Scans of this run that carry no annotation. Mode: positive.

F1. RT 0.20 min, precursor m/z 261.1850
m/z: 93.1073,123.0816,149.0235,153.2011,169.0589,205.1239,261.1890
Relative: 42,59,364,45,42,71,999

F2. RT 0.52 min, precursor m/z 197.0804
m/z: 85.0290,93.0704,95.0496,97.0652,99.0445,109.0651,113.9653,135.0822,137.0597,140.0470,151.0393,151.0774,152.0838,153.0547,153.1043,165.0545,168.9974,173.0119,179.0702,181.0874,191.0227,197.0788
Relative: 216,196,353,177,317,562,249,213,999,181,529,232,231,181,182,261,175,233,241,194,226,981

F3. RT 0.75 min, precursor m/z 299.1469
m/z: 83.0504,85.0295,87.0454,95.0506,97.0659,99.0451,107.0504,109.0662,137.0611,151.0410,167.0725,169.0495,173.0142,181.0496,187.0302,187.1094,189.0079,193.0527,215.0611,255.0576,273.0671,281.1405
Relative: 173,220,433,200,153,312,150,195,173,514,618,999,446,688,381,143,160,147,176,417,226,186

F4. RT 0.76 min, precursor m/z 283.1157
m/z: 81.0712,83.0502,84.9610,85.0296,89.0611,93.0711,95.0503,99.0455,107.0501,121.0295,123.0817,133.0875,152.0570,157.0189,167.0720,187.0301,239.1526,242.9980,265.0241,265.1079,266.1427,283.1150
Relative: 33,34,35,35,133,34,34,90,36,43,33,42,198,42,85,94,90,31,36,43,34,999

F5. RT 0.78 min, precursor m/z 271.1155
m/z: 85.0295,87.0453,90.9487,95.0506,97.0300,97.0661,109.0661,116.0718,151.0769,192.9120,201.0240,201.0463,201.9819,213.0241,215.0603,227.0033,227.0628,229.0190,231.0309,239.0891,247.0257,271.1148
Relative: 65,132,70,160,69,120,135,68,67,83,135,183,113,171,71,120,138,196,315,246,331,999

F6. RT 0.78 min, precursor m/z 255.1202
m/z: 83.0502,84.9610,85.0295,95.0506,97.0660,98.0611,99.0454,109.0662,119.0863,121.0659,123.0819,125.0610,137.0612,165.0909,186.0102,187.0080,203.0609,215.0036,215.0257,215.0587,233.0725,255.1242
Relative: 62,210,66,182,64,106,175,151,82,72,116,68,150,62,155,152,68,66,171,415,200,999

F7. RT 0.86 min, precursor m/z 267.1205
m/z: 83.0501,85.0298,95.0506,95.0866,97.0661,109.0660,123.0454,123.0815,125.0610,136.0526,136.0636,153.0558,167.0725,169.0519,177.0567,205.9910,209.0788,239.0423,243.9699,244.8896,245.0136,249.0266
Relative: 171,504,550,308,229,397,164,332,208,192,831,188,999,173,189,219,767,212,187,390,334,172

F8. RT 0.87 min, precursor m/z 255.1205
m/z: 81.0709,84.9612,89.0602,95.0506,95.0865,97.0294,97.0658,98.0611,99.0455,109.0663,121.0658,123.0823,133.0878,137.0605,185.0491,187.0053,213.9267,215.0594,233.0728,239.1526,240.0594,255.1199
Relative: 64,121,221,146,95,54,55,106,168,108,53,112,145,63,62,198,57,326,169,119,124,999

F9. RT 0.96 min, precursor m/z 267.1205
m/z: 85.0297,95.0504,95.0869,99.0451,109.0663,123.0817,125.0612,136.0634,137.0603,149.0977,153.0565,167.0722,169.0517,205.9924,209.0820,209.1198,243.9679,244.8897,245.0349,249.1149,251.0924,251.1294
Relative: 256,456,226,245,578,184,187,702,170,160,216,569,184,183,999,217,324,505,159,180,260,394

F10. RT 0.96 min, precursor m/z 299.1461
m/z: 85.0663,87.0453,95.0504,97.0301,97.0662,99.0456,99.0815,123.0448,125.0972,139.0396,143.1078,151.0405,157.0182,173.0140,181.0511,191.0246,201.0455,241.1078,255.0569,273.0681,276.0013,281.1399
Relative: 392,524,378,999,321,404,363,365,428,899,310,505,394,556,626,406,334,572,610,524,358,481

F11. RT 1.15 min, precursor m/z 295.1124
m/z: 85.0292,86.0977,95.0504,97.0297,107.0869,125.0978,143.1081,164.0466,164.0940,167.0703,171.0853,180.0932,183.0991,184.1048,199.0669,205.0809,214.0854,215.0388,215.0603,217.0778,239.0249,257.0375
Relative: 35,47,25,24,58,62,31,36,28,103,131,62,999,23,78,106,107,29,188,80,25,59

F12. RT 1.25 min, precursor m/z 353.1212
m/z: 97.0660,104.1081,114.0925,139.0393,173.2115,215.0604,216.0568,335.1148,353.1198
Relative: 33,41,96,28,30,29,44,31,999

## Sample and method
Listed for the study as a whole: Homo sapiens, environmental samples
Instrument: Orbitrap (Q-Exactive)
Preparation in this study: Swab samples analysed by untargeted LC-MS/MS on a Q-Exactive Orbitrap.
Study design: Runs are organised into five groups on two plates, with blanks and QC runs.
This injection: material: swab
